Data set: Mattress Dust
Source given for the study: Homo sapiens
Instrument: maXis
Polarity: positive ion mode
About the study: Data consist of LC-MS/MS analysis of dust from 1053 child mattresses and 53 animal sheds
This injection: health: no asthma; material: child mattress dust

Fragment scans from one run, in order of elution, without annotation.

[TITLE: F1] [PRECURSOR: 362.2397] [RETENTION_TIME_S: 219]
mass=362.2391, height=1000
mass=159.0646, height=50

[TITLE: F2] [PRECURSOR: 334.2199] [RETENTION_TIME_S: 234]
mass=215.1267, height=1000
mass=199.1316, height=196
mass=216.1279, height=131
mass=125.0950, height=93
mass=97.1004, height=73
mass=217.1401, height=58
mass=197.1141, height=46
mass=139.0521, height=41
mass=173.1288, height=40

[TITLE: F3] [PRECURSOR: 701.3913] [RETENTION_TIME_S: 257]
mass=701.3901, height=1000
mass=698.3552, height=31

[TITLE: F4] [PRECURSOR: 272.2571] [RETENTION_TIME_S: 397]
mass=272.2565, height=1000
mass=104.0719, height=186

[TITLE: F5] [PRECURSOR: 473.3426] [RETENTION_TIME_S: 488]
mass=473.3413, height=1000
mass=115.9634, height=169
mass=113.9612, height=69
mass=369.1137, height=63
mass=471.3299, height=61
mass=470.3412, height=57

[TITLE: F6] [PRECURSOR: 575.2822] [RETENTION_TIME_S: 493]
mass=575.2833, height=1000
mass=133.0832, height=67
mass=455.3327, height=53

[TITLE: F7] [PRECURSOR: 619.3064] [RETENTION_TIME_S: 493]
mass=619.3076, height=1000
mass=499.3516, height=94
mass=539.3522, height=60
mass=617.3742, height=60
mass=500.3617, height=40

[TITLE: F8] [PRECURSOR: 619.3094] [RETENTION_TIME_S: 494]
mass=619.3079, height=1000
mass=499.3554, height=84
mass=617.3752, height=24
mass=142.9372, height=22
mass=500.3563, height=20

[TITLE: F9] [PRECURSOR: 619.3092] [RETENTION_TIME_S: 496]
mass=619.3100, height=1000
mass=499.3587, height=91
mass=500.3599, height=31
mass=539.3560, height=20

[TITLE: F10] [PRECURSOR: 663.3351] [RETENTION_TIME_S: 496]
mass=663.3356, height=1000
mass=543.3806, height=44
mass=544.3911, height=13
mass=561.3922, height=13
mass=661.3802, height=11

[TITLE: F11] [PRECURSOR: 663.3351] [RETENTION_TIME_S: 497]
mass=663.3360, height=1000
mass=543.3831, height=55
mass=544.3828, height=19
mass=563.4027, height=19
mass=561.4005, height=13
mass=562.3966, height=11

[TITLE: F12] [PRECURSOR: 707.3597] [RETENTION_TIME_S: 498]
mass=707.3619, height=1000
mass=587.4113, height=49
mass=607.4253, height=32
mass=605.4258, height=27
mass=606.4291, height=27

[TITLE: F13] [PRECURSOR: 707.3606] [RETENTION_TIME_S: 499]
mass=707.3601, height=1000
mass=587.4175, height=45
mass=605.4282, height=27
mass=606.4185, height=23
mass=607.4285, height=19
mass=608.4257, height=13

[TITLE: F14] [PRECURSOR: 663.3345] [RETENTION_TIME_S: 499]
mass=663.3336, height=1000
mass=543.3848, height=71
mass=544.3802, height=39
mass=169.1938, height=39

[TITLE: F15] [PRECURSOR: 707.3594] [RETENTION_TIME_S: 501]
mass=707.3593, height=1000
mass=587.4137, height=72
mass=607.4215, height=60

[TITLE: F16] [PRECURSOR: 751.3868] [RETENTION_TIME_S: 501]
mass=751.3856, height=1000
mass=651.4601, height=62
mass=649.4612, height=55

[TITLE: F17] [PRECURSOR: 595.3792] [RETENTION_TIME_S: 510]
mass=595.3788, height=1000
mass=509.2724, height=24

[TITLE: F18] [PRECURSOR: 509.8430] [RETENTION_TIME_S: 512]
mass=507.3267, height=1000
mass=508.3315, height=277
mass=177.1104, height=69
mass=133.0867, height=68

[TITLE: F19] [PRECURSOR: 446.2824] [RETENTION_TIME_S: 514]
mass=446.2826, height=1000
mass=133.0849, height=116
mass=177.1089, height=105
mass=444.3417, height=99

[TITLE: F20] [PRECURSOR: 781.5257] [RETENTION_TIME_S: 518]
mass=781.5245, height=1000

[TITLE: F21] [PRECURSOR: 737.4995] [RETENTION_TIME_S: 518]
mass=737.5009, height=1000
mass=133.0847, height=21

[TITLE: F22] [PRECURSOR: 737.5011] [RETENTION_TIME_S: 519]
mass=737.5003, height=1000

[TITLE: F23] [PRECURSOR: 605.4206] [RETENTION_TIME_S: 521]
mass=605.4208, height=1000

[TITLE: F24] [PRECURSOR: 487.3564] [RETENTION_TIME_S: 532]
mass=487.3566, height=1000
mass=429.3165, height=59

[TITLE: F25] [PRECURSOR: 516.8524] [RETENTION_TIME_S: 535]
mass=289.1589, height=1000
mass=166.0904, height=992
mass=133.0843, height=914
mass=177.1087, height=702
mass=377.2141, height=637
mass=333.1838, height=551
mass=375.2091, height=453
mass=481.2538, height=441
mass=221.1336, height=433

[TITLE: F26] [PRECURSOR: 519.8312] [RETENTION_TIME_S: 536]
mass=517.3696, height=1000
mass=519.8331, height=962
mass=133.0854, height=238
mass=178.9842, height=159
mass=359.2078, height=145
mass=377.2280, height=129
mass=457.1734, height=107

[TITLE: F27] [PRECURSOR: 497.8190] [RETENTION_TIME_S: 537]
mass=497.8190, height=1000
mass=333.1800, height=144
mass=133.0890, height=143
mass=427.2003, height=135
mass=144.0765, height=130

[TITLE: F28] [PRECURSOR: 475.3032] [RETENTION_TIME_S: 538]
mass=475.3020, height=1000
mass=473.3435, height=476
mass=282.2753, height=186
mass=177.1118, height=124
mass=133.0863, height=81
mass=311.2896, height=76
mass=144.0749, height=64
mass=357.2012, height=61
mass=375.2123, height=54
mass=333.1861, height=54
mass=378.2188, height=52

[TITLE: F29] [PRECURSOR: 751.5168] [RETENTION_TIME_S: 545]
mass=751.5153, height=1000

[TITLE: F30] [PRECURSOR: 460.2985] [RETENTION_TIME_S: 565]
mass=460.2989, height=1000
mass=133.0852, height=141
mass=310.3083, height=114
mass=377.2127, height=106

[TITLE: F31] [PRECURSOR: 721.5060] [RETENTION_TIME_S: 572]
mass=721.5045, height=1000
mass=283.2587, height=17

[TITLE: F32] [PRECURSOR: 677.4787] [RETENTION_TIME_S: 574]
mass=677.4806, height=1000

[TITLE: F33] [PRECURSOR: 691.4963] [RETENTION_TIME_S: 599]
mass=691.4943, height=1000
mass=177.1123, height=53

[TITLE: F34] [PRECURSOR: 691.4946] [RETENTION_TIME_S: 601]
mass=691.4951, height=1000
mass=177.1106, height=20

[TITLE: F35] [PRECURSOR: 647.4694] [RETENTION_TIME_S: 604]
mass=647.4698, height=1000
mass=133.0860, height=8

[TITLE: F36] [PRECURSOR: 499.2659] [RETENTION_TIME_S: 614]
mass=499.2650, height=1000
mass=142.9377, height=154
mass=419.3046, height=59

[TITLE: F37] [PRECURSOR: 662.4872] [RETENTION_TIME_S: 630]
mass=661.4799, height=1000
mass=662.4885, height=423

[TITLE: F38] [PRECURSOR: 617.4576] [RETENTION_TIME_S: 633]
mass=617.4582, height=1000

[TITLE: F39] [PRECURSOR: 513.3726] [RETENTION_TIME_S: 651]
mass=513.3754, height=1000
mass=511.3936, height=44

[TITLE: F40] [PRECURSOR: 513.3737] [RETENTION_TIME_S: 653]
mass=513.3738, height=1000
mass=511.3810, height=55

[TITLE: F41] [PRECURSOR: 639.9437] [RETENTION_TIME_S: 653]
mass=188.0988, height=1000
mass=133.0872, height=841
mass=166.0864, height=821
mass=177.1102, height=683
mass=117.0908, height=544
mass=144.0761, height=480
mass=613.3430, height=436
mass=333.1839, height=358

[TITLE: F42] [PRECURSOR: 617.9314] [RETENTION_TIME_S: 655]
mass=177.1124, height=1000
mass=144.0751, height=990
mass=615.4473, height=737
mass=377.2097, height=625
mass=133.0861, height=612
mass=188.1079, height=556
mass=155.0971, height=467
mass=102.0687, height=388

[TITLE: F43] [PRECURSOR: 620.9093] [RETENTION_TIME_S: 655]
mass=620.9113, height=1000
mass=133.0856, height=115
mass=421.2299, height=93
mass=377.2131, height=84
mass=177.1160, height=82
mass=166.0906, height=80

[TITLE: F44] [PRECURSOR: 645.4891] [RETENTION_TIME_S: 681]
mass=645.4889, height=1000

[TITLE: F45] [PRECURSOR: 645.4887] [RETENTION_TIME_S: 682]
mass=645.4897, height=1000
mass=643.4698, height=45

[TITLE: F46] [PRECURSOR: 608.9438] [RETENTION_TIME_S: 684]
mass=173.1517, height=1000
mass=115.1097, height=417
mass=283.2570, height=333
mass=233.1759, height=305

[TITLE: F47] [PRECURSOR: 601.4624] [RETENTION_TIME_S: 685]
mass=601.4627, height=1000
mass=173.1511, height=29

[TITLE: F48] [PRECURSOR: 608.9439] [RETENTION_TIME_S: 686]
mass=173.1523, height=1000
mass=429.2784, height=331
mass=175.1322, height=268
mass=231.1944, height=191

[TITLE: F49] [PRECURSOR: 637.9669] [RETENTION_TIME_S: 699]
mass=173.1520, height=1000
mass=115.1126, height=570
mass=174.1541, height=337
mass=371.2425, height=309
mass=117.0923, height=270
mass=233.1676, height=227

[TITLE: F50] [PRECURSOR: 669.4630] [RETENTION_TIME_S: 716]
mass=669.4618, height=1000
mass=173.1514, height=71
mass=115.1133, height=31
